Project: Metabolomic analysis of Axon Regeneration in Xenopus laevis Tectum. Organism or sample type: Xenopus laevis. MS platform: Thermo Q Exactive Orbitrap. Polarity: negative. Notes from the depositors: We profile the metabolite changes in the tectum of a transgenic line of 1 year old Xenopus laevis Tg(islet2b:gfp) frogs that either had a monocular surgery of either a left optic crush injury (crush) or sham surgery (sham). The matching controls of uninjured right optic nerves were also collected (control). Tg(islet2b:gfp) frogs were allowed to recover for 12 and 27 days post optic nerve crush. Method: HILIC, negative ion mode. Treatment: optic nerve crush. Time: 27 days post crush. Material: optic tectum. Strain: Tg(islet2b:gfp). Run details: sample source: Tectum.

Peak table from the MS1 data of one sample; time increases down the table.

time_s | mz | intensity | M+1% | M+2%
14 | 203.8439 | 3.0e3 | - | -
14 | 183.8477 | 2.2e3 | - | -
14 | 172.0915 | 2.1e3 | - | -
14 | 204.7912 | 1.9e3 | - | -
16 | 107.9927 | 2.1e4 | - | -
16 | 102.9556 | 1.4e4 | - | -
16 | 162.8361 | 2.8e3 | - | -
21 | 316.9482 | 1.2e4 | - | -
21 | 196.9465 | 1.1e4 | - | -
21 | 126.8800 | 8.0e3 | - | -
21 | 384.9359 | 4.7e3 | - | -
21 | 217.8653 | 3.9e3 | - | -
21 | 280.9086 | 2.4e3 | - | -
22 | 170.8701 | 4.3e4 | - | -
22 | 128.9586 | 2.5e4 | - | -
22 | 142.8957 | 2.1e4 | - | -
22 | 146.9377 | 2.1e4 | - | -
22 | 189.9311 | 1.9e4 | - | -
22 | 235.9260 | 1.6e4 | - | -
22 | 186.1031 | 1.5e4 | - | -
22 | 68.9944 | 1.5e4 | - | -
22 | 258.9161 | 1.5e4 | - | -
22 | 135.9700 | 1.3e4 | - | -
22 | 176.8167 | 1.3e4 | - | -
22 | 232.7637 | 1.2e4 | - | -
22 | 230.7662 | 1.1e4 | - | -
22 | 248.8871 | 1.1e4 | - | -
22 | 159.8686 | 9.9e3 | - | -
22 | 234.7615 | 8.8e3 | - | -
22 | 192.9284 | 8.6e3 | - | -
22 | 214.8797 | 6.4e3 | - | -
22 | 197.8893 | 6.2e3 | - | -
22 | 188.9326 | 6.0e3 | - | -
22 | 185.8651 | 5.4e3 | - | -
22 | 171.8704 | 5.3e3 | - | -
22 | 238.8582 | 5.3e3 | - | -
22 | 207.9183 | 4.6e3 | - | -
22 | 181.8602 | 4.5e3 | - | -
22 | 145.9408 | 4.4e3 | - | -
22 | 306.9669 | 4.4e3 | - | -
22 | 180.8129 | 4.1e3 | - | -
22 | 178.9037 | 3.9e3 | - | -
22 | 326.9038 | 3.9e3 | - | -
22 | 168.8748 | 3.7e3 | - | -
22 | 325.8335 | 3.7e3 | - | -
22 | 400.9097 | 3.1e3 | - | -
22 | 159.8779 | 3.1e3 | - | -
22 | 257.9191 | 3.0e3 | - | -
22 | 260.9165 | 2.8e3 | - | -
22 | 182.9880 | 2.8e3 | - | -
22 | 265.8512 | 2.7e3 | - | -
22 | 303.9137 | 1.8e3 | - | -
25 | 139.0010 | 2.6e4 | - | -
25 | 164.0040 | 1.4e4 | - | -
25 | 105.9593 | 1.1e4 | - | -
26 | 180.8990 | 3.4e4 | - | -
26 | 132.8639 | 8.1e3 | - | -
26 | 422.2306 | 6.3e3 | - | -
26 | 789.4348 | 2.4e3 | - | -
26 | 255.7706 | 1.8e3 | - | -
28 | 105.9592 | 1.0e4 | - | -
28 | 158.8700 | 4.9e3 | - | -
29 | 352.0729 | 2.4e4 | 9 | -
29 | 336.0780 | 1.0e4 | - | -
29 | 84.9894 | 7.9e3 | - | -
29 | 163.9849 | 1.9e3 | - | -
31 | 137.0082 | 2.4e4 | - | -
31 | 128.9585 | 2.1e4 | - | -
31 | 248.9606 | 1.9e4 | - | -
31 | 146.9377 | 1.8e4 | - | -
31 | 177.8648 | 1.7e4 | - | -
31 | 107.9927 | 1.3e4 | - | -
31 | 189.9310 | 1.3e4 | - | -
31 | 182.8961 | 1.2e4 | - | -
31 | 316.9482 | 8.2e3 | - | -
31 | 136.9088 | 7.1e3 | - | -
31 | 128.8771 | 5.6e3 | - | -
32 | 180.9724 | 2.6e4 | - | -
33 | 107.9927 | 1.9e4 | - | -
33 | 138.0046 | 7.5e3 | - | -
33 | 187.8937 | 5.0e3 | - | -
33 | 91.0043 | 3.7e3 | - | -
33 | 173.8283 | 3.2e3 | - | -
34 | 169.8328 | 2.0e4 | - | -
34 | 189.8917 | 2.2e3 | - | -
34 | 196.8524 | 2.1e3 | - | -
35 | 167.8359 | 2.6e4 | - | -
35 | 98.9056 | 8.6e3 | - | -
35 | 169.8344 | 6.0e3 | - | -
36 | 187.8605 | 2.4e4 | - | -
36 | 158.8700 | 4.5e3 | - | -
37 | 92.0059 | 3.1e4 | - | -
37 | 187.8936 | 4.7e3 | - | -
37 | 197.9227 | 2.5e3 | - | -
38 | 138.0046 | 1.1e4 | - | -
38 | 194.9881 | 1.1e4 | - | -
38 | 226.9783 | 1.9e3 | - | -
39 | 139.0010 | 4.5e4 | - | -
39 | 128.9586 | 2.8e4 | - | -
39 | 193.8151 | 1.9e4 | - | -
39 | 68.9944 | 1.8e4 | - | -
39 | 105.9593 | 1.3e4 | - | -
39 | 191.8546 | 9.2e3 | - | -
39 | 112.9824 | 8.8e3 | - | -
39 | 336.0781 | 8.1e3 | - | -
39 | 224.8033 | 7.6e3 | - | -
39 | 118.0036 | 7.3e3 | - | -
39 | 148.9517 | 6.9e3 | - | -
39 | 224.9826 | 6.3e3 | - | -
39 | 172.0830 | 6.0e3 | - | -
39 | 84.9894 | 5.8e3 | - | -
39 | 306.9669 | 5.1e3 | - | -
39 | 190.0036 | 4.8e3 | - | -
39 | 220.8140 | 4.6e3 | - | -
39 | 226.8011 | 4.4e3 | - | -
39 | 166.0038 | 3.3e3 | - | -
39 | 121.0033 | 3.1e3 | - | -
39 | 203.8439 | 3.1e3 | - | -
39 | 197.8021 | 2.8e3 | - | -
39 | 165.9022 | 2.7e3 | - | -
39 | 316.8749 | 2.4e3 | - | -
39 | 201.1224 | 2.1e3 | - | -
39 | 311.9559 | 1.8e3 | - | -
40 | 209.0614 | 1.9e3 | - | -
42 | 164.8355 | 3.8e4 | - | -
43 | 307.9610 | 4.5e4 | - | -
43 | 172.8672 | 4.5e4 | - | -
43 | 146.9377 | 4.3e4 | - | -
43 | 248.9605 | 4.2e4 | - | -
43 | 157.8703 | 3.9e4 | - | -
43 | 164.0041 | 3.2e4 | - | -
43 | 178.8149 | 2.6e4 | - | -
43 | 189.9310 | 2.6e4 | - | -
43 | 148.0065 | 2.6e4 | - | -
43 | 214.1346 | 2.5e4 | - | -
43 | 166.8324 | 2.5e4 | - | -
43 | 182.8961 | 2.5e4 | - | -
43 | 135.9700 | 2.5e4 | - | -
43 | 193.8151 | 2.4e4 | - | -
43 | 186.1031 | 2.4e4 | - | -
43 | 159.8686 | 2.3e4 | - | -
43 | 176.8167 | 2.2e4 | - | -
43 | 309.9585 | 2.2e4 | 9 | -
43 | 255.8222 | 2.1e4 | - | -
43 | 381.1603 | 2.0e4 | - | -
43 | 257.8194 | 2.0e4 | - | -
43 | 316.9481 | 1.9e4 | - | -
43 | 258.9161 | 1.9e4 | - | -
43 | 129.9748 | 1.9e4 | - | -
43 | 126.8800 | 1.8e4 | - | -
43 | 235.9260 | 1.7e4 | - | -
43 | 231.9315 | 1.6e4 | - | -
43 | 192.9283 | 1.6e4 | - | -
43 | 200.1189 | 1.5e4 | - | -
43 | 234.7614 | 1.5e4 | - | -
43 | 224.8034 | 1.5e4 | - | -
43 | 248.8871 | 1.4e4 | - | -
43 | 256.0495 | 1.4e4 | - | -
43 | 144.9909 | 1.3e4 | - | -
43 | 196.9465 | 1.3e4 | - | -
43 | 138.0046 | 1.3e4 | - | -
43 | 179.9021 | 1.2e4 | - | -
43 | 336.8589 | 1.2e4 | - | -
43 | 196.8109 | 1.1e4 | - | -
43 | 384.9358 | 1.1e4 | - | -
43 | 264.9346 | 1.1e4 | - | -
43 | 188.9326 | 1.1e4 | - | -
43 | 173.0844 | 1.1e4 | - | -
43 | 332.9222 | 1.1e4 | - | -
43 | 144.8927 | 1.1e4 | - | -
43 | 214.8796 | 1.0e4 | - | -
43 | 211.0648 | 9.8e3 | - | -
43 | 185.8651 | 9.6e3 | - | -
43 | 128.8771 | 9.4e3 | - | -
43 | 238.8581 | 9.0e3 | - | -
43 | 326.8301 | 8.7e3 | - | -
43 | 102.9556 | 8.4e3 | - | -
43 | 298.9432 | 8.2e3 | - | -
43 | 186.0014 | 8.1e3 | - | -
43 | 215.8682 | 7.8e3 | - | -
43 | 325.1847 | 7.4e3 | - | -
43 | 206.0124 | 7.3e3 | - | -
43 | 171.8704 | 7.3e3 | - | -
43 | 316.8013 | 7.2e3 | 22 | -
43 | 174.8642 | 7.2e3 | - | -
43 | 391.1894 | 6.7e3 | 22 | -
43 | 207.9182 | 6.7e3 | - | -
43 | 225.8971 | 6.3e3 | - | -
43 | 145.9408 | 6.1e3 | - | -
43 | 181.8992 | 6.0e3 | - | -
43 | 383.1576 | 6.0e3 | - | -
43 | 119.9459 | 6.0e3 | - | -
43 | 400.9096 | 5.9e3 | - | -
43 | 118.9297 | 5.9e3 | - | -
43 | 141.8672 | 5.4e3 | - | -
43 | 325.8334 | 5.4e3 | - | -
43 | 236.0959 | 5.4e3 | - | -
43 | 203.7986 | 5.3e3 | - | -
43 | 238.9317 | 5.0e3 | - | -
43 | 240.8553 | 5.0e3 | - | -
43 | 232.1091 | 4.9e3 | - | -
43 | 245.9473 | 4.7e3 | - | -
43 | 154.9228 | 4.7e3 | - | -
43 | 335.8622 | 4.7e3 | - | -
43 | 194.9238 | 4.7e3 | - | -
43 | 168.8747 | 4.6e3 | - | -
43 | 257.9192 | 4.6e3 | - | -
43 | 178.9037 | 4.6e3 | - | -
43 | 258.0467 | 4.5e3 | - | -
43 | 250.8842 | 4.4e3 | - | -
43 | 452.9234 | 4.4e3 | - | -
43 | 236.7588 | 4.3e3 | - | -
43 | 217.8653 | 4.3e3 | - | -
43 | 143.8643 | 4.2e3 | - | -
43 | 260.1406 | 4.1e3 | - | -
43 | 182.8994 | 4.0e3 | - | -
43 | 116.9274 | 3.8e3 | - | -
43 | 216.8767 | 3.7e3 | - | -
43 | 182.9880 | 3.6e3 | - | -
43 | 277.1308 | 3.5e3 | - | -
43 | 130.9566 | 3.3e3 | - | -
43 | 263.1152 | 3.0e3 | - | -
43 | 132.8821 | 3.0e3 | - | -
43 | 338.8593 | 2.7e3 | - | -
43 | 498.7845 | 2.6e3 | - | -
43 | 315.8045 | 2.5e3 | - | -
43 | 227.8942 | 2.5e3 | - | -
43 | 102.9009 | 2.5e3 | - | -
43 | 297.1533 | 2.3e3 | - | -
43 | 267.9531 | 2.3e3 | - | -
43 | 279.0560 | 2.2e3 | - | -
43 | 309.0667 | 2.0e3 | - | -
43 | 87.7179 | 1.9e3 | - | -
43 | 140.0044 | 1.7e3 | - | -
44 | 142.8957 | 2.7e4 | - | -
44 | 107.9927 | 1.8e4 | - | -
44 | 181.8603 | 6.2e3 | - | -
46 | 352.8539 | 2.5e3 | - | -
47 | 177.8649 | 2.5e4 | - | -
47 | 102.9557 | 1.5e4 | - | -
47 | 82.9529 | 1.0e4 | - | -
47 | 104.9527 | 5.8e3 | - | -
47 | 181.8602 | 3.9e3 | - | -
47 | 92.9268 | 3.8e3 | - | -
47 | 339.2002 | 3.7e3 | - | -
47 | 118.0135 | 3.3e3 | - | -
47 | 87.7219 | 2.1e3 | - | -
47 | 189.8919 | 1.9e3 | - | -
48 | 789.4624 | 2.2e3 | - | -
49 | 178.9766 | 4.1e4 | - | -
49 | 128.9586 | 2.5e4 | - | -
49 | 311.1690 | 4.1e3 | - | -
49 | 238.9317 | 2.6e3 | - | -
50 | 137.0082 | 2.2e4 | - | -
50 | 248.9606 | 1.8e4 | - | -
50 | 224.8034 | 8.3e3 | - | -
50 | 160.8670 | 4.1e3 | - | -
52 | 267.7483 | 3.3e3 | - | -
53 | 305.9635 | 4.1e4 | 11 | 84
53 | 158.8459 | 3.3e4 | - | -
53 | 142.8957 | 3.1e4 | - | -
53 | 146.9377 | 2.6e4 | - | -
53 | 128.9586 | 2.5e4 | - | -
53 | 189.9310 | 2.2e4 | - | -
53 | 123.9010 | 2.0e4 | - | -
53 | 178.8149 | 2.0e4 | - | -
53 | 230.7662 | 1.8e4 | - | -
53 | 232.7637 | 1.6e4 | - | -
53 | 309.9586 | 1.5e4 | - | -
53 | 135.9700 | 1.4e4 | - | -
53 | 214.1347 | 1.4e4 | - | -
53 | 166.8325 | 1.4e4 | - | -
53 | 176.8167 | 1.4e4 | - | -
53 | 161.8417 | 1.4e4 | - | -
53 | 191.8546 | 1.4e4 | - | -
53 | 144.8940 | 1.3e4 | - | -
53 | 234.7615 | 1.2e4 | - | -
53 | 200.1189 | 1.2e4 | 17 | -
53 | 255.8222 | 1.2e4 | - | -
53 | 316.9481 | 1.1e4 | - | -
53 | 102.9556 | 1.1e4 | - | -
53 | 125.8992 | 1.0e4 | - | -
53 | 129.9748 | 1.0e4 | - | -
53 | 126.8800 | 9.6e3 | - | -
53 | 257.8194 | 9.4e3 | - | -
53 | 173.0844 | 9.3e3 | - | -
53 | 336.8592 | 8.8e3 | - | -
53 | 256.0496 | 8.2e3 | - | -
53 | 185.8651 | 7.8e3 | - | -
53 | 186.0014 | 7.7e3 | - | -
53 | 214.8797 | 7.3e3 | - | -
53 | 326.8302 | 7.0e3 | - | -
53 | 197.8893 | 6.5e3 | - | -
53 | 188.9326 | 6.5e3 | - | -
53 | 152.9246 | 6.5e3 | - | -
53 | 100.9038 | 6.3e3 | - | -
53 | 169.8732 | 5.8e3 | - | -
53 | 125.8980 | 5.6e3 | - | -
53 | 128.8771 | 5.5e3 | - | -
53 | 250.1118 | 5.4e3 | - | -
53 | 253.7727 | 5.4e3 | - | -
53 | 174.8643 | 5.0e3 | - | -
53 | 108.9345 | 5.0e3 | - | -
53 | 181.8992 | 4.8e3 | - | -
53 | 257.9192 | 4.8e3 | - | -
53 | 308.7697 | 4.7e3 | - | -
53 | 210.8837 | 4.6e3 | - | -
53 | 181.8603 | 4.5e3 | - | -
53 | 156.0559 | 4.4e3 | - | -
53 | 159.8779 | 4.3e3 | - | -
53 | 384.9358 | 4.3e3 | - | -
53 | 306.7726 | 3.8e3 | - | -
53 | 236.7590 | 3.6e3 | - | -
53 | 203.7987 | 3.6e3 | - | -
53 | 168.8747 | 3.5e3 | - | -
53 | 161.8749 | 3.0e3 | - | -
53 | 249.9423 | 2.9e3 | - | -
53 | 277.1309 | 2.8e3 | - | -
53 | 255.7706 | 2.8e3 | - | -
53 | 182.8099 | 2.7e3 | - | -
53 | 400.9097 | 2.6e3 | - | -
53 | 117.0183 | 2.6e3 | - | -
53 | 789.4460 | 2.4e3 | - | -
53 | 265.8513 | 2.2e3 | - | -
53 | 199.8864 | 2.1e3 | - | -
53 | 247.8506 | 2.1e3 | - | -
53 | 394.8177 | 2.0e3 | - | -
53 | 115.0026 | 1.9e3 | - | -
53 | 265.7503 | 1.8e3 | - | -
53 | 536.8848 | 1.8e3 | - | -
53 | 222.8296 | 1.8e3 | - | -
54 | 139.0010 | 4.2e4 | 3 | -
54 | 68.9944 | 1.9e4 | - | -
54 | 105.9593 | 1.3e4 | - | -
54 | 246.8051 | 8.0e3 | - | -
54 | 218.8170 | 3.6e3 | - | -
54 | 191.9284 | 3.4e3 | - | -
54 | 257.7680 | 2.8e3 | - | -
54 | 159.8444 | 2.8e3 | - | -
54 | 386.8418 | 2.6e3 | - | -
54 | 160.8682 | 2.0e3 | - | -
54 | 392.1926 | 1.8e3 | - | -
55 | 148.9516 | 8.1e3 | - | -
55 | 353.0763 | 2.4e3 | - | -
58 | 387.0783 | 1.7e3 | - | -
59 | 132.8631 | 4.0e3 | - | -
64 | 181.8600 | 3.7e3 | - | -
65 | 105.9593 | 8.8e3 | - | -
66 | 318.7985 | 2.8e3 | - | -
66 | 87.7126 | 2.2e3 | - | -
67 | 305.9635 | 4.2e4 | - | -
67 | 307.9610 | 3.5e4 | 12 | 38
67 | 157.8703 | 3.2e4 | - | -
67 | 158.8459 | 3.0e4 | - | -
67 | 142.8957 | 2.7e4 | - | -
67 | 227.7937 | 2.3e4 | - | -
67 | 128.9586 | 2.2e4 | - | -
67 | 146.9378 | 2.1e4 | - | -
67 | 68.9945 | 2.0e4 | - | -
67 | 178.8149 | 2.0e4 | - | -
67 | 159.8686 | 2.0e4 | - | -
67 | 148.0065 | 1.9e4 | - | -
67 | 166.8324 | 1.9e4 | - | -
67 | 191.0000 | 1.8e4 | - | -
67 | 248.9606 | 1.8e4 | - | -
67 | 186.1032 | 1.8e4 | 15 | -
67 | 189.9311 | 1.7e4 | - | -
67 | 182.8961 | 1.7e4 | - | -
67 | 135.9700 | 1.6e4 | - | -
67 | 257.8194 | 1.4e4 | - | -
67 | 200.1189 | 1.3e4 | - | -
67 | 138.0046 | 1.3e4 | - | -
67 | 176.8167 | 1.3e4 | - | -
67 | 258.9161 | 1.3e4 | - | -
67 | 235.9261 | 1.2e4 | - | -
67 | 126.8800 | 1.1e4 | - | -
67 | 255.8223 | 1.1e4 | - | -
67 | 248.8871 | 1.1e4 | - | -
67 | 191.8546 | 1.1e4 | - | -
67 | 231.9316 | 1.1e4 | - | -
67 | 230.7662 | 9.8e3 | - | -
67 | 173.0844 | 9.8e3 | - | -
67 | 129.9748 | 9.4e3 | - | -
67 | 192.9284 | 9.2e3 | - | -
67 | 234.7614 | 8.8e3 | - | -
67 | 256.0497 | 8.7e3 | - | -
67 | 316.9482 | 8.1e3 | - | -
67 | 102.9557 | 7.4e3 | - | -
67 | 196.9465 | 7.3e3 | - | -
67 | 264.9347 | 7.3e3 | - | -
67 | 185.8651 | 6.9e3 | - | -
67 | 128.8771 | 6.7e3 | - | -
67 | 326.8303 | 6.6e3 | - | -
67 | 188.9326 | 6.4e3 | - | -
67 | 336.8592 | 6.3e3 | - | -
67 | 214.8797 | 6.2e3 | - | -
67 | 226.8014 | 5.8e3 | - | -
67 | 238.8582 | 5.5e3 | - | -
67 | 250.1118 | 5.4e3 | - | -
67 | 146.8910 | 5.2e3 | - | -
